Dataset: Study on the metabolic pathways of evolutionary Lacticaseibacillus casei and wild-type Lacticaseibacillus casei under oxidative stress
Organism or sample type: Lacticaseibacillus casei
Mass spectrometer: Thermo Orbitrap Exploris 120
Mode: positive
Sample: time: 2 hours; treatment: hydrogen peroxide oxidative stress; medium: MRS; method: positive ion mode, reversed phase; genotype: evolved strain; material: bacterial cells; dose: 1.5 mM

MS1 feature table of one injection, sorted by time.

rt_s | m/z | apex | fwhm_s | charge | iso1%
185 | 808.3967 | 4.5e6 | 3 | 2 | 79
185 | 381.6931 | 2.9e6 | 3 | 2 | 32
185 | 774.6972 | 2.5e6 | 3 | 3 | 127
185 | 399.2369 | 2.4e6 | 1 | - | -
185 | 432.2397 | 2.3e6 | 3 | - | -
185 | 408.2298 | 2.2e6 | 1 | - | -
185 | 770.3577 | 2.0e6 | 3 | 2 | 96
185 | 402.2352 | 1.9e6 | 3 | - | -
185 | 485.3590 | 1.0e7 | 2 | 1 | 30
185 | 745.8481 | 4.4e6 | 2 | 2 | 86
185 | 411.7273 | 3.7e6 | 2 | 2 | 32
185 | 854.3968 | 2.9e6 | 3 | 2 | 80
185 | 855.3863 | 2.9e6 | 3 | 1 | 48
185 | 543.2772 | 2.8e6 | 6 | - | -
185 | 780.3915 | 2.2e6 | 2 | - | -
185 | 84.9289 | 2.0e6 | 2 | - | -
186 | 560.9265 | 6.0e6 | 2 | 3 | 86
186 | 696.6598 | 5.1e6 | 2 | 3 | 112
186 | 377.2039 | 3.0e6 | 2 | - | -
186 | 661.3301 | 2.8e6 | 2 | 2 | 58
186 | 625.2943 | 2.6e6 | 2 | 2 | 68
186 | 731.3211 | 2.5e6 | 2 | 1 | 39
186 | 390.6982 | 2.4e6 | 2 | - | -
186 | 320.1820 | 2.3e6 | 2 | - | -
186 | 634.6382 | 3.1e6 | 3 | 3 | 95
186 | 207.6210 | 3.0e6 | 2 | - | -
186 | 622.2829 | 2.9e6 | 2 | - | -
186 | 786.7101 | 2.8e6 | 2 | - | -
186 | 324.1558 | 2.5e6 | 2 | - | -
186 | 951.4546 | 6.9e6 | 2 | 2 | 97
186 | 759.8594 | 6.5e6 | 2 | 2 | 70
186 | 288.1919 | 5.6e6 | 3 | - | -
186 | 753.8213 | 5.1e6 | 2 | 2 | 71
186 | 570.2688 | 2.9e6 | 2 | 2 | 63
186 | 310.1405 | 2.6e6 | 2 | - | -
186 | 903.3893 | 2.3e6 | 2 | - | -
186 | 660.3183 | 2.1e6 | 4 | - | -
186 | 741.8478 | 2.1e6 | 2 | - | -
186 | 659.3367 | 2.0e6 | 2 | - | -
186 | 323.6741 | 2.0e6 | 2 | - | -
186 | 768.3776 | 1.1e7 | 2 | 2 | 72
186 | 588.9645 | 7.7e6 | 3 | 3 | 109
186 | 256.1755 | 6.8e6 | 2 | - | -
186 | 718.8558 | 6.8e6 | 2 | 2 | 81
186 | 419.2326 | 6.1e6 | 2 | 2 | 49
186 | 261.1310 | 4.3e6 | 2 | - | -
186 | 846.9153 | 3.3e6 | 2 | 1 | 59
186 | 444.5620 | 3.2e6 | 3 | 3 | 75
186 | 338.1711 | 3.1e6 | 2 | - | -
186 | 467.2967 | 3.1e6 | 2 | - | -
186 | 334.1402 | 2.7e6 | 2 | - | -
186 | 726.3819 | 2.2e6 | 2 | - | -
186 | 720.3669 | 2.1e6 | 2 | - | -
186 | 550.7839 | 2.1e6 | 2 | - | -
186 | 369.2134 | 2.0e6 | 2 | - | -
187 | 558.2901 | 3.9e6 | 9 | - | -
187 | 497.7096 | 3.5e6 | 2 | 2 | 67
187 | 851.3880 | 3.1e6 | 2 | 2 | 87
187 | 324.1455 | 2.5e6 | 2 | - | -
187 | 421.2066 | 2.4e6 | 2 | 2 | 60
187 | 559.2702 | 2.3e6 | 3 | - | -
187 | 360.2131 | 2.3e6 | 2 | - | -
187 | 278.6581 | 6.7e6 | 2 | 2 | 24
187 | 626.3167 | 5.0e6 | 3 | - | -
187 | 503.2462 | 5.0e6 | 3 | - | -
187 | 440.7545 | 4.9e6 | 3 | 2 | 70
187 | 391.2079 | 4.6e6 | 8 | - | -
187 | 276.1498 | 3.7e6 | 3 | 2 | 37
187 | 346.2226 | 3.4e6 | 2 | - | -
187 | 711.2608 | 3.1e6 | 2 | 1 | 32
187 | 293.1840 | 3.0e6 | 2 | - | -
187 | 368.1824 | 2.1e6 | 2 | - | -
187 | 470.2619 | 2.0e6 | 4 | - | -
187 | 201.1234 | 2.0e6 | 2 | - | -
187 | 551.2928 | 1.9e6 | 3 | - | -
187 | 260.1606 | 1.4e7 | 2 | 1 | 18
187 | 584.2680 | 7.0e6 | 3 | 1 | 25
187 | 613.3315 | 5.4e6 | 2 | 1 | 27
187 | 313.6609 | 5.3e6 | 3 | 2 | 32
187 | 270.1925 | 4.6e6 | 2 | - | -
187 | 302.2074 | 4.2e6 | 2 | - | -
187 | 674.3168 | 3.5e6 | 2 | 3 | 119
187 | 828.3715 | 3.4e6 | 3 | 1 | 49
187 | 261.1445 | 3.4e6 | 2 | - | -
187 | 739.3716 | 2.8e6 | 3 | 2 | 64
187 | 682.8077 | 2.7e6 | 2 | 2 | 64
187 | 667.3431 | 2.2e6 | 3 | - | -
187 | 444.2224 | 7.8e6 | 2 | 2 | 57
187 | 203.1391 | 3.5e6 | 2 | - | -
187 | 867.9009 | 2.3e6 | 3 | 2 | 97
188 | 180.1363 | 1.2e7 | 4 | 2 | 20
188 | 744.3533 | 9.8e6 | 2 | 1 | 39
188 | 384.7722 | 7.9e6 | 2 | - | -
188 | 657.3279 | 6.0e6 | 2 | 2 | 59
188 | 795.7075 | 5.2e6 | 2 | 3 | 126
188 | 439.2246 | 5.1e6 | 2 | 2 | 37
188 | 194.1394 | 4.5e6 | 3 | 2 | 24
188 | 642.3104 | 3.7e6 | 3 | 1 | 47
188 | 669.3578 | 3.0e6 | 2 | - | -
188 | 834.3937 | 2.7e6 | 3 | 3 | 105
188 | 396.1765 | 2.6e6 | 2 | - | -
188 | 405.1980 | 2.5e6 | 2 | - | -
188 | 703.6550 | 2.4e6 | 2 | 3 | 114
188 | 523.2615 | 2.4e6 | 2 | - | -
188 | 441.3324 | 2.3e6 | 1 | - | -
188 | 419.2104 | 2.1e6 | 2 | - | -
188 | 376.1871 | 9.4e6 | 2 | 1 | 20
188 | 215.6548 | 6.9e6 | 2 | 2 | 23
188 | 295.1653 | 6.3e6 | 2 | - | -
188 | 927.7824 | 5.7e6 | 2 | 3 | 116
188 | 512.2828 | 5.1e6 | 2 | 2 | 60
188 | 316.1866 | 4.9e6 | 2 | - | -
188 | 244.6573 | 3.6e6 | 4 | - | -
188 | 373.2082 | 3.4e6 | 9 | - | -
188 | 447.2269 | 2.5e6 | 3 | - | -
188 | 260.1969 | 2.5e6 | 2 | - | -
188 | 184.6183 | 2.4e6 | 3 | - | -
188 | 359.2655 | 2.2e6 | 4 | - | -
188 | 465.7358 | 2.0e6 | 1 | 2 | 81
188 | 332.1817 | 8.6e6 | 4 | 1 | 22
188 | 304.1868 | 7.7e6 | 2 | 1 | 20
188 | 777.3650 | 4.0e6 | 3 | 2 | 52
188 | 171.1128 | 3.7e6 | 2 | - | -
188 | 710.8618 | 3.2e6 | 4 | 2 | 85
188 | 389.2034 | 2.3e6 | 3 | - | -
188 | 374.2282 | 2.0e6 | 2 | - | -
188 | 512.2413 | 1.9e6 | 2 | 3 | 90
189 | 433.2086 | 1.2e7 | 1 | 1 | 37
189 | 322.1762 | 9.0e6 | 2 | 1 | 20
189 | 290.1710 | 7.4e6 | 2 | - | -
189 | 677.3261 | 6.5e6 | 2 | 2 | 74
189 | 206.0946 | 6.1e6 | 2 | - | -
189 | 409.1870 | 4.1e6 | 1 | 1 | 31
189 | 375.2234 | 4.0e6 | 2 | - | -
189 | 242.1750 | 3.9e6 | 1 | - | -
189 | 144.0808 | 3.8e6 | 1 | - | -
189 | 463.7122 | 3.7e6 | 3 | - | -
189 | 263.1734 | 3.2e6 | 25 | 2 | 36
189 | 506.2976 | 3.2e6 | 2 | - | -
189 | 684.2733 | 3.0e6 | 2 | - | -
189 | 170.0600 | 2.9e6 | 2 | - | -
189 | 130.0652 | 2.9e6 | 1 | - | -
189 | 159.0917 | 2.6e6 | 1 | - | -
189 | 336.1556 | 2.4e6 | 3 | - | -
189 | 316.1968 | 2.2e6 | 4 | - | -
189 | 485.2494 | 2.2e6 | 2 | - | -
189 | 658.8112 | 2.1e6 | 2 | 2 | 75
189 | 143.0735 | 2.0e6 | 2 | - | -
189 | 344.2280 | 2.0e6 | 3 | - | -
189 | 656.3066 | 1.9e6 | 3 | - | -
189 | 755.3573 | 1.4e7 | 3 | 1 | 34
189 | 945.4369 | 5.5e6 | 2 | 2 | 118
189 | 251.6653 | 4.4e6 | 2 | 2 | 34
189 | 366.2006 | 3.6e6 | 2 | - | -
189 | 648.8145 | 2.8e6 | 2 | 2 | 96
189 | 746.8569 | 2.6e6 | 2 | 2 | 84
189 | 634.3021 | 2.4e6 | 2 | - | -
189 | 189.0683 | 2.2e6 | 2 | - | -
189 | 567.2889 | 2.0e6 | 1 | - | -
189 | 378.1821 | 1.4e7 | 3 | 2 | 32
189 | 343.1977 | 1.2e7 | 3 | 1 | 18
189 | 616.2940 | 5.2e6 | 2 | 1 | 47
189 | 237.1233 | 4.2e6 | 2 | - | -
189 | 420.2403 | 3.7e6 | 2 | 2 | 47
189 | 776.7011 | 3.0e6 | 2 | 3 | 82
189 | 294.1449 | 2.8e6 | 2 | - | -
189 | 445.2485 | 2.0e6 | 1 | - | -
189 | 825.8839 | 2.0e6 | 2 | - | -
189 | 380.1816 | 2.0e6 | 3 | - | -
189 | 521.2780 | 2.0e6 | 2 | - | -
189 | 546.7698 | 8.4e6 | 3 | 2 | 65
189 | 253.1183 | 4.5e6 | 2 | - | -
189 | 532.2566 | 4.2e6 | 3 | 2 | 84
189 | 267.1339 | 2.2e6 | 2 | - | -
189 | 569.2887 | 2.1e6 | 2 | 3 | 81
189 | 428.1582 | 2.0e6 | 1 | - | -
190 | 540.7935 | 1.2e7 | 2 | 2 | 61
190 | 764.3635 | 6.3e6 | 3 | 1 | 50
190 | 942.9114 | 3.1e6 | 1 | 2 | 82
190 | 480.1994 | 2.5e6 | 2 | - | -
190 | 837.3750 | 2.3e6 | 2 | - | -
190 | 461.2609 | 2.1e6 | 3 | - | -
190 | 584.3040 | 1.3e7 | 3 | 1 | 43
190 | 428.2502 | 1.1e7 | 2 | 1 | 24
190 | 594.2442 | 1.0e7 | 2 | 1 | 26
190 | 484.2460 | 7.7e6 | 2 | 2 | 55
190 | 411.2352 | 6.7e6 | 2 | 2 | 50
190 | 201.0451 | 5.5e6 | 2 | - | -
190 | 208.6468 | 4.8e6 | 2 | - | -
190 | 674.8000 | 4.6e6 | 2 | 2 | 84
190 | 794.3787 | 4.4e6 | 2 | 2 | 66
190 | 293.1913 | 3.3e6 | 2 | - | -
190 | 472.2770 | 3.2e6 | 2 | - | -
190 | 514.2812 | 3.1e6 | 3 | 2 | 61
190 | 967.4851 | 3.1e6 | 2 | 1 | 35
190 | 258.6606 | 2.9e6 | 3 | - | -
190 | 202.0317 | 2.8e6 | 1 | - | -
190 | 314.2074 | 2.8e6 | 3 | - | -
190 | 607.2972 | 2.7e6 | 3 | 2 | 66
190 | 670.8356 | 2.4e6 | 2 | 2 | 103
190 | 662.8178 | 2.3e6 | 4 | 2 | 85
190 | 781.3562 | 2.2e6 | 2 | 2 | 54
190 | 718.3439 | 2.2e6 | 3 | 2 | 74
190 | 526.3615 | 2.2e6 | 4 | - | -
190 | 759.1183 | 2.0e6 | 2 | - | -
190 | 453.2338 | 1.9e6 | 3 | - | -
190 | 463.2193 | 1.9e6 | 1 | - | -
190 | 265.1959 | 7.1e6 | 3 | - | -
190 | 498.2436 | 5.0e6 | 2 | 2 | 46
190 | 390.1873 | 4.6e6 | 2 | - | -
190 | 591.2749 | 4.0e6 | 3 | 2 | 54
190 | 318.2022 | 3.7e6 | 2 | - | -
190 | 459.2443 | 3.6e6 | 2 | - | -
190 | 338.1345 | 3.1e6 | 2 | - | -
190 | 229.6578 | 2.7e6 | 2 | - | -
190 | 679.3476 | 2.4e6 | 2 | - | -
190 | 493.2568 | 2.2e6 | 2 | - | -
190 | 209.1384 | 2.0e6 | 2 | - | -
190 | 388.2190 | 2.0e6 | 3 | - | -
191 | 691.3294 | 6.5e6 | 3 | 2 | 72
191 | 790.3754 | 5.3e6 | 3 | 3 | 113
191 | 599.2988 | 5.3e6 | 2 | 2 | 66
191 | 786.3639 | 3.8e6 | 4 | 1 | 36
191 | 846.7458 | 3.4e6 | 2 | 3 | 153
191 | 362.1923 | 3.0e6 | 2 | - | -
191 | 782.3729 | 2.6e6 | 3 | 2 | 106
191 | 939.9271 | 2.5e6 | 2 | 2 | 102
191 | 737.3402 | 2.5e6 | 3 | 2 | 57
191 | 753.8642 | 1.9e6 | 3 | 2 | 89
191 | 592.2724 | 1.3e7 | 2 | 1 | 31
191 | 814.8815 | 4.9e6 | 3 | 2 | 86
191 | 280.1293 | 4.5e6 | 2 | - | -
191 | 642.3207 | 2.0e6 | 2 | 2 | 89
191 | 847.7476 | 1.9e6 | 2 | - | -
191 | 346.1975 | 8.0e6 | 2 | - | -
191 | 486.2559 | 6.4e6 | 2 | 1 | 28
191 | 262.1186 | 6.0e6 | 2 | - | -
191 | 429.2344 | 4.7e6 | 2 | - | -
191 | 368.1452 | 4.6e6 | 2 | - | -
191 | 471.2565 | 4.5e6 | 3 | - | -
191 | 497.2723 | 4.3e6 | 3 | - | -
191 | 847.4141 | 4.0e6 | 2 | - | -
191 | 558.2760 | 3.9e6 | 2 | - | -
191 | 504.2298 | 3.9e6 | 2 | 1 | 39
191 | 201.1234 | 3.7e6 | 2 | - | -
191 | 346.2337 | 3.6e6 | 2 | - | -
191 | 405.2116 | 3.3e6 | 2 | - | -
191 | 713.3451 | 3.1e6 | 3 | 1 | 46
191 | 624.3369 | 2.8e6 | 2 | - | -
191 | 541.5975 | 2.5e6 | 2 | 3 | 74
191 | 474.2567 | 2.4e6 | 3 | - | -
191 | 453.2033 | 2.4e6 | 2 | - | -
191 | 548.2755 | 2.2e6 | 3 | - | -
191 | 265.6977 | 2.1e6 | 3 | - | -
191 | 401.2393 | 2.0e6 | 2 | - | -
191 | 426.2163 | 2.0e6 | 3 | 2 | 87
191 | 298.5201 | 5.2e6 | 2 | 3 | 46
191 | 362.7592 | 4.0e6 | 2 | 2 | 50
191 | 674.3517 | 3.7e6 | 2 | 2 | 51
191 | 393.2239 | 2.6e6 | 2 | - | -
191 | 310.1398 | 2.6e6 | 2 | - | -
191 | 667.3109 | 2.4e6 | 3 | 2 | 79
191 | 447.2767 | 2.4e6 | 2 | 2 | 63
191 | 789.7041 | 2.2e6 | 2 | 3 | 75
191 | 831.3824 | 2.2e6 | 2 | 1 | 62
191 | 673.3150 | 2.2e6 | 4 | - | -
191 | 267.7844 | 2.2e6 | 4 | - | -
191 | 712.3655 | 2.0e6 | 3 | - | -
191 | 371.1929 | 2.0e6 | 2 | - | -
191 | 417.7086 | 1.9e6 | 2 | - | -
191 | 282.1342 | 1.9e6 | 5 | - | -
192 | 242.1750 | 1.4e7 | 2 | 3 | 52
192 | 261.1445 | 7.5e6 | 2 | 1 | 14
192 | 264.1448 | 5.7e6 | 2 | 2 | 32
192 | 357.1769 | 5.5e6 | 2 | - | -
192 | 490.7382 | 4.7e6 | 3 | 2 | 68
192 | 625.7991 | 4.5e6 | 2 | 2 | 61
192 | 295.1653 | 2.6e6 | 2 | - | -
192 | 840.4040 | 1.9e6 | 2 | 1 | 82
192 | 690.3259 | 1.2e7 | 2 | 2 | 69
192 | 351.2434 | 9.8e6 | 2 | 3 | 60
192 | 451.2191 | 9.4e6 | 2 | 1 | 23
192 | 378.2027 | 8.7e6 | 3 | 1 | 22
192 | 882.4697 | 8.5e6 | 2 | 1 | 45
192 | 293.1133 | 5.2e6 | 2 | - | -
192 | 589.2861 | 4.5e6 | 3 | 2 | 53
192 | 289.1440 | 3.2e6 | 2 | - | -
192 | 634.2823 | 2.9e6 | 2 | 1 | 53
192 | 229.1260 | 2.3e6 | 1 | - | -
192 | 629.3279 | 2.2e6 | 3 | - | -
192 | 819.3965 | 2.0e6 | 2 | 3 | 80
192 | 323.1704 | 1.9e6 | 2 | - | -
192 | 800.3879 | 1.4e7 | 2 | 3 | 131
192 | 685.3523 | 9.8e6 | 3 | 1 | 37
192 | 263.9350 | 9.6e6 | 3 | - | -
192 | 424.2012 | 4.1e6 | 2 | 2 | 48
192 | 661.8150 | 4.0e6 | 2 | 2 | 84
192 | 518.2607 | 3.8e6 | 2 | 2 | 63
192 | 242.1500 | 3.0e6 | 2 | - | -
192 | 630.3079 | 2.8e6 | 2 | - | -
192 | 573.2845 | 2.7e6 | 3 | 2 | 61
192 | 243.6858 | 2.6e6 | 2 | - | -
192 | 343.1793 | 2.5e6 | 2 | - | -
192 | 577.8179 | 2.3e6 | 2 | - | -
192 | 475.2405 | 2.0e6 | 4 | - | -
192 | 295.1290 | 2.0e6 | 2 | - | -
193 | 532.7731 | 9.7e6 | 2 | 2 | 48
193 | 472.2405 | 5.5e6 | 2 | 1 | 34
193 | 657.2736 | 4.6e6 | 2 | 1 | 32
193 | 606.2623 | 3.3e6 | 2 | - | -
193 | 440.2509 | 3.2e6 | 2 | - | -
193 | 324.1556 | 3.1e6 | 3 | - | -
193 | 478.2700 | 3.0e6 | 2 | 2 | 64
193 | 389.2398 | 2.8e6 | 3 | - | -
193 | 523.7533 | 2.7e6 | 3 | 2 | 52
193 | 618.2985 | 2.6e6 | 2 | 2 | 51
193 | 197.1284 | 2.5e6 | 2 | - | -
193 | 887.9170 | 2.1e6 | 2 | 2 | 108
193 | 462.7621 | 1.9e6 | 2 | - | -
193 | 271.5259 | 7.4e6 | 2 | 3 | 50
193 | 440.2144 | 5.9e6 | 2 | - | -
193 | 252.9285 | 5.2e6 | 2 | - | -
193 | 720.8341 | 4.9e6 | 2 | 2 | 68
193 | 785.3764 | 2.9e6 | 3 | - | -
193 | 603.3164 | 2.6e6 | 2 | - | -
193 | 334.4789 | 2.6e6 | 4 | - | -
193 | 526.2568 | 2.3e6 | 2 | 2 | 53
193 | 406.7854 | 1.9e6 | 3 | - | -
193 | 588.2883 | 1.9e6 | 4 | 2 | 56
193 | 231.1703 | 1.4e7 | 2 | 1 | 11
193 | 610.3242 | 1.3e7 | 3 | 2 | 51
193 | 281.1133 | 1.1e7 | 2 | 1 | 16
193 | 252.6777 | 7.2e6 | 2 | 2 | 20
193 | 272.1788 | 5.7e6 | 2 | - | -
193 | 399.2603 | 5.1e6 | 2 | - | -
193 | 276.1344 | 4.6e6 | 2 | - | -
193 | 374.2286 | 4.5e6 | 2 | - | -
193 | 662.8423 | 4.4e6 | 2 | 2 | 72
193 | 203.1391 | 4.4e6 | 2 | - | -
193 | 631.7916 | 3.6e6 | 3 | 2 | 65
193 | 336.5680 | 3.5e6 | 2 | 3 | 71
193 | 823.0794 | 3.0e6 | 2 | 3 | 113
193 | 583.2780 | 2.9e6 | 2 | 2 | 49
193 | 453.5641 | 2.4e6 | 4 | 3 | 70
193 | 788.3773 | 2.2e6 | 2 | - | -
193 | 324.6624 | 2.2e6 | 1 | - | -
193 | 590.3125 | 2.1e6 | 2 | 2 | 56
193 | 898.0739 | 2.0e6 | 1 | 3 | 120
193 | 529.2620 | 2.0e6 | 4 | - | -
193 | 302.1607 | 1.9e6 | 3 | - | -
193 | 458.2613 | 1.2e7 | 2 | 1 | 23
193 | 328.1743 | 6.6e6 | 2 | 2 | 32
193 | 345.2135 | 5.7e6 | 2 | - | -
193 | 483.7356 | 4.6e6 | 3 | - | -
193 | 598.2886 | 2.9e6 | 2 | 2 | 42
193 | 429.2709 | 2.9e6 | 2 | - | -
193 | 454.2665 | 2.6e6 | 2 | - | -
193 | 485.2722 | 2.6e6 | 3 | - | -
193 | 496.7471 | 2.3e6 | 2 | 2 | 66
193 | 476.2346 | 2.1e6 | 3 | - | -
193 | 233.1496 | 2.1e6 | 3 | - | -
193 | 843.0743 | 1.9e6 | 2 | - | -
193 | 567.2841 | 1.9e6 | 3 | - | -
193 | 358.1613 | 1.9e6 | 2 | - | -
193 | 146.0601 | 1.9e6 | 2 | - | -
194 | 293.1911 | 1.0e7 | 2 | 2 | 35
194 | 552.2632 | 5.1e6 | 2 | 2 | 63
194 | 316.2232 | 2.6e6 | 2 | - | -
194 | 302.2074 | 2.6e6 | 3 | - | -
194 | 693.3209 | 2.1e6 | 2 | - | -
194 | 679.3779 | 1.9e6 | 2 | - | -
194 | 558.2906 | 1.9e6 | 1 | - | -
194 | 371.2291 | 1.2e7 | 2 | 1 | 22
194 | 390.6837 | 1.2e7 | 3 | 2 | 45
194 | 308.6869 | 8.8e6 | 4 | 2 | 33
194 | 235.1078 | 5.0e6 | 2 | - | -
194 | 635.3036 | 3.9e6 | 2 | - | -
194 | 859.4060 | 3.5e6 | 3 | 2 | 93
194 | 340.1924 | 3.0e6 | 2 | - | -
194 | 274.6908 | 2.9e6 | 4 | 2 | 34
194 | 443.7115 | 1.0e7 | 2 | 2 | 46
194 | 456.2455 | 3.4e6 | 5 | - | -
194 | 337.1978 | 3.3e6 | 1 | - | -
194 | 886.4144 | 2.7e6 | 3 | 1 | 56
194 | 449.7591 | 2.7e6 | 3 | 2 | 45
194 | 286.1590 | 2.4e6 | 2 | - | -
194 | 171.1129 | 1.1e7 | 2 | 1 | 9
194 | 571.3092 | 8.2e6 | 2 | 1 | 31
194 | 543.2801 | 4.1e6 | 2 | - | -
194 | 535.7674 | 3.6e6 | 3 | 2 | 32
194 | 513.7886 | 3.3e6 | 2 | 2 | 70
194 | 555.3151 | 2.3e6 | 2 | - | -
194 | 681.3582 | 2.3e6 | 2 | - | -
194 | 274.9417 | 2.2e6 | 4 | - | -
194 | 478.7192 | 2.0e6 | 3 | - | -
195 | 290.1892 | 5.3e6 | 3 | 3 | 57
195 | 591.3016 | 4.4e6 | 2 | 2 | 64
195 | 424.6928 | 3.9e6 | 2 | 2 | 51
195 | 310.1498 | 3.7e6 | 4 | - | -
195 | 322.1762 | 3.6e6 | 2 | - | -
